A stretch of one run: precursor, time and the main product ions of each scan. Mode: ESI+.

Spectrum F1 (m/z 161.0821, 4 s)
m/z 54.0345  16, 64.0681  31, 64.0719  22, 66.0344  4, 68.0501  41, 69.0454  8, 79.0297  17, 92.0491  4, 93.0451  67, 95.0607  20, 96.0446  31, 111.0557  6, 119.0608  21, 120.0558  84, 121.0634  26, 134.0713  24, 161.0822  100

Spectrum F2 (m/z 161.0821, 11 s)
m/z 54.0345  17, 57.0455  4, 67.0297  4, 68.0501  40, 69.0453  11, 79.0296  15, 92.0499  6, 93.0450  70, 95.0608  20, 96.0447  23, 107.0608  6, 108.0559  4, 111.0557  7, 119.0606  24, 120.0557  95, 121.0637  34, 134.0711  15, 161.0822  100

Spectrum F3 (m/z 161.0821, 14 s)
m/z 54.0345  9, 67.0297  8, 68.0501  45, 69.0455  8, 79.0294  17, 92.0499  8, 93.0452  71, 95.0608  24, 96.0447  22, 113.1479  4, 119.0605  25, 120.0558  100, 121.0639  34, 134.0713  21, 145.8300  4, 161.0822  90

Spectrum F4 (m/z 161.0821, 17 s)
m/z 54.0345  7, 68.0502  35, 69.0453  5, 79.0295  9, 92.0498  5, 93.0452  59, 95.0607  17, 96.0448  27, 107.0607  5, 108.0559  5, 111.0551  4, 119.0604  20, 120.0558  69, 121.0635  23, 134.0714  19, 137.0846  3, 161.0822  100

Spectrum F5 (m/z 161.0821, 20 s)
m/z 54.0345  23, 66.0343  5, 67.0296  16, 68.0501  43, 69.0454  8, 79.0297  10, 80.0501  4, 93.0451  81, 95.0606  19, 96.0449  33, 105.0693  5, 107.0609  5, 111.0556  7, 119.0604  19, 120.0557  91, 121.0637  37, 134.0714  19, 161.0822  100

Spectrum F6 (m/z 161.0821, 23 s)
m/z 54.0345  9, 65.0671  8, 65.0700  7, 68.0502  41, 79.0295  10, 92.0499  19, 93.0451  76, 95.0607  9, 96.0448  29, 107.0607  7, 108.0562  9, 119.0608  21, 120.0559  87, 121.0639  35, 134.0715  24, 136.0504  6, 139.9265  5, 161.0822  100

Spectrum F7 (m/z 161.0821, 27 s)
m/z 54.0345  13, 65.0675  4, 65.0703  5, 67.0296  12, 68.0501  34, 69.0452  6, 79.0297  16, 93.0450  67, 95.0606  23, 96.0449  22, 107.0607  5, 108.0559  6, 111.0557  7, 119.0609  20, 120.0557  91, 121.0638  29, 134.0714  18, 161.0821  100

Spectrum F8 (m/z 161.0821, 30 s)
m/z 54.0345  20, 67.0296  6, 68.0500  39, 69.0452  9, 92.0500  16, 93.0451  89, 94.0531  4, 95.0607  22, 96.0447  33, 108.0560  4, 111.0555  6, 119.0606  18, 120.0558  93, 121.0638  31, 134.0716  22, 136.0511  5, 161.0820  100

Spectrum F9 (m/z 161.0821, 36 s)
m/z 54.0345  8, 67.0296  6, 68.0500  34, 79.0296  6, 92.0496  7, 93.0451  78, 95.0607  19, 96.0446  22, 108.0558  6, 119.0604  23, 120.0557  81, 121.0634  29, 130.0566  3, 133.9590  4, 134.0709  20, 135.9923  4, 137.8234  4, 161.0821  100

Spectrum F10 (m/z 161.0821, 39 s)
m/z 54.0345  11, 67.0296  5, 68.0501  38, 69.0452  6, 79.0295  15, 92.0495  12, 93.0451  68, 95.0608  22, 96.0447  29, 107.0606  5, 108.0562  3, 111.0554  4, 119.0604  17, 120.0558  84, 121.0634  20, 134.0712  18, 161.0822  100

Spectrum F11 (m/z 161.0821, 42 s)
m/z 54.0346  13, 67.0298  3, 68.0501  31, 69.0453  5, 79.0294  14, 92.0499  6, 93.0452  70, 95.0609  20, 96.0447  25, 105.0446  4, 107.0610  3, 108.0558  6, 111.0558  10, 119.0607  24, 120.0558  79, 121.0640  30, 134.0714  14, 161.0821  100

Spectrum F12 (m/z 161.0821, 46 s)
m/z 54.0346  17, 67.0297  6, 68.0501  37, 69.0452  6, 79.0296  15, 92.0497  13, 93.0452  59, 95.0608  22, 96.0447  30, 105.0451  4, 107.0605  4, 108.0560  7, 111.0555  5, 119.0606  23, 120.0558  92, 121.0638  28, 134.0713  21, 161.0821  100

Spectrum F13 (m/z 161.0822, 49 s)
m/z 54.0345  5, 67.0296  8, 68.0500  21, 69.0453  5, 79.0295  18, 80.0374  5, 92.0498  5, 93.0451  39, 95.0606  10, 96.0447  12, 107.0606  5, 108.0559  5, 119.0605  9, 120.0557  69, 121.0637  56, 134.0712  25, 135.0661  6, 161.0820  100

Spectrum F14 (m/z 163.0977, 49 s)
m/z 54.0345  100, 72.9376  2, 80.0373  3, 81.0452  80, 82.0531  5, 95.0607  7, 97.0763  3, 98.0715  2, 113.9639  8, 121.0636  11, 121.0762  4, 122.0714  72, 123.0802  6, 131.9743  2, 136.0869  23, 140.0817  6, 146.0712  4, 163.0977  61

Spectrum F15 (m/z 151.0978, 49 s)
m/z 67.0296  10, 68.0330  6, 68.0500  10, 69.0453  16, 83.0607  7, 84.0560  4, 109.0765  16, 110.0715  45, 110.0838  12, 111.0793  100, 121.0885  3, 124.0869  16, 134.0713  11, 135.1041  15, 151.0976  100

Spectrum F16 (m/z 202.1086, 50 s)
m/z 68.0500  2, 79.0295  4, 93.0450  5, 95.0604  1, 102.0917  1, 103.0323  1, 105.0699  2, 119.0605  4, 120.0556  18, 121.0636  2, 134.0712  4, 145.1013  2, 159.1170  4, 161.0819  100, 162.0864  5, 175.0974  1, 179.0927  6, 202.1076  11

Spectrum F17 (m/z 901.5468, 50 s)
m/z 69.0703  5, 83.0859  4, 473.1938  4, 499.2128  26, 500.2111  6, 501.2311  4, 517.2232  23, 518.2272  8, 527.2068  5, 529.2228  26, 535.2354  5, 545.2179  100, 546.2227  21, 555.2040  8, 563.2272  5, 573.2126  26, 574.2125  6, 605.2390  14

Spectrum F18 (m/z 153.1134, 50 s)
m/z 70.9424  6, 71.9299  63, 72.9377  30, 79.0217  4, 88.9528  2, 89.9401  4, 90.9481  11, 101.0137  4, 107.9503  2, 109.0111  6, 111.9686  11, 112.9561  7, 112.9670  5, 113.9638  3, 123.0084  11, 129.9789  3, 130.9664  77, 148.9769  100

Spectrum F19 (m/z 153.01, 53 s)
m/z 61.0113  23, 63.0071  20, 71.9299  13, 72.9377  13, 79.0217  52, 90.9481  8, 101.0136  34, 109.0110  65, 111.9685  13, 114.0029  8, 118.0163  18, 122.9408  13, 123.0084  100, 130.9664  12, 132.0135  8, 141.0159  16, 148.9769  16, 150.9509  11

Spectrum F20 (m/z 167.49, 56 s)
m/z 61.0113  20, 62.0192  7, 62.9906  18, 71.9299  11, 72.9376  10, 78.0139  29, 79.0217  54, 89.9403  6, 90.9481  16, 114.9863  10, 115.9839  6, 116.9094  18, 123.9916  6, 134.9198  100, 134.9559  10, 150.9510  17, 152.9303  30, 157.0110  33

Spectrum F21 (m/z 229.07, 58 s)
m/z 61.0113  74, 69.0338  3, 120.9404  3, 150.9510  100, 151.8616  3, 168.9617  33, 180.9437  5, 198.9545  3, 216.9285  5, 229.0688  3

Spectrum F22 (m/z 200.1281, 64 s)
m/z 61.0110  1, 66.9933  1, 70.0657  17, 71.0497  1, 74.0969  7, 85.0653  1, 100.0761  4, 113.0599  2, 116.1070  2, 128.9510  1, 140.1069  37, 141.1113  1, 155.9747  8, 156.9828  1, 177.9570  5, 182.1168  1, 200.1280  100

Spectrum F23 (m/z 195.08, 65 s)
m/z 55.9351  13, 61.0113  23, 62.0191  10, 71.9299  8, 72.9376  14, 79.0217  17, 87.9069  7, 90.9481  41, 105.9173  20, 117.9171  7, 118.9250  50, 133.9482  10, 135.9276  9, 136.9353  29, 151.0501  100, 151.9588  18, 177.0658  76, 195.0763  59

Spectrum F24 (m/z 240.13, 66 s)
m/z 61.0114  9, 62.0191  13, 79.0215  1, 84.9601  100, 89.0602  5, 102.9706  13, 109.0143  7, 134.9788  2, 151.0496  2, 162.9533  7, 162.9733  58, 163.9602  1, 177.0660  5, 179.9541  10, 180.9839  66, 194.9592  1, 195.0761  15, 198.9946  6

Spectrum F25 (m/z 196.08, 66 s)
m/z 55.9351  14, 61.0113  25, 62.0191  9, 71.9299  9, 72.9376  14, 79.0217  16, 90.9480  41, 105.9172  20, 118.9249  57, 133.9483  11, 135.9275  9, 136.9353  32, 151.0501  100, 151.9587  17, 152.0539  13, 177.0657  73, 178.0692  14, 196.0798  10

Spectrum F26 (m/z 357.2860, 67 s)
m/z 69.0704  2, 96.0811  15, 113.1077  5, 114.0915  95, 115.0950  2, 131.1179  34, 209.1647  24, 226.1913  9, 227.1752  100, 228.1588  2, 228.1790  6, 244.2017  55, 245.2048  3, 322.2487  11, 339.2751  13, 340.2589  37, 341.2639  3, 357.2858  47

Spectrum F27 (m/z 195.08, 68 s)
m/z 55.9351  26, 61.0113  47, 62.0192  18, 71.9299  14, 72.9377  28, 79.0217  30, 87.9069  17, 90.9481  74, 105.9173  40, 117.9171  16, 118.9250  100, 133.9484  18, 135.9275  19, 136.9354  56, 151.0502  61, 151.9589  36, 177.0657  49, 195.0762  37

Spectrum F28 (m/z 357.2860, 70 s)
m/z 60.9406  1, 61.0112  2, 71.0863  2, 90.9708  1, 96.0811  12, 113.1077  3, 114.0914  87, 131.1178  32, 209.1648  23, 226.1920  11, 227.1752  100, 228.1586  3, 228.1787  6, 244.2015  55, 322.2484  12, 339.2747  14, 340.2586  36, 357.2854  51

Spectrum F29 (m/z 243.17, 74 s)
m/z 67.0548  2, 84.9602  3, 85.0652  33, 102.0915  2, 113.0599  24, 114.0915  100, 115.0948  4, 131.1178  13, 140.0473  1, 162.9733  1, 180.9837  1, 183.9691  1, 208.1333  3, 225.1596  1, 243.1698  1

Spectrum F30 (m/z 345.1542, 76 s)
m/z 55.0185  12, 85.0288  25, 89.0600  3, 91.8596  3, 95.0130  5, 95.0859  13, 97.0287  6, 105.0701  5, 106.9057  3, 107.0858  6, 119.0853  20, 121.0644  4, 123.0806  22, 127.0388  5, 129.0698  5, 137.0954  6, 147.0804  100, 165.0909  80

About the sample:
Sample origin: Euphorbiaceae
Acquired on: Q-Exactive Plus
Preparation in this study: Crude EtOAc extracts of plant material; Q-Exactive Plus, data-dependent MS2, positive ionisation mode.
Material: plant crude extract
Setting: New Caledonia
Method: Q-Exactive Plus, ddMS2, positive mode
Extract: ethyl acetate
Study: New Caledonian Euphorbiaceae part1
Tags: euphorbiaceae, new-caledonia
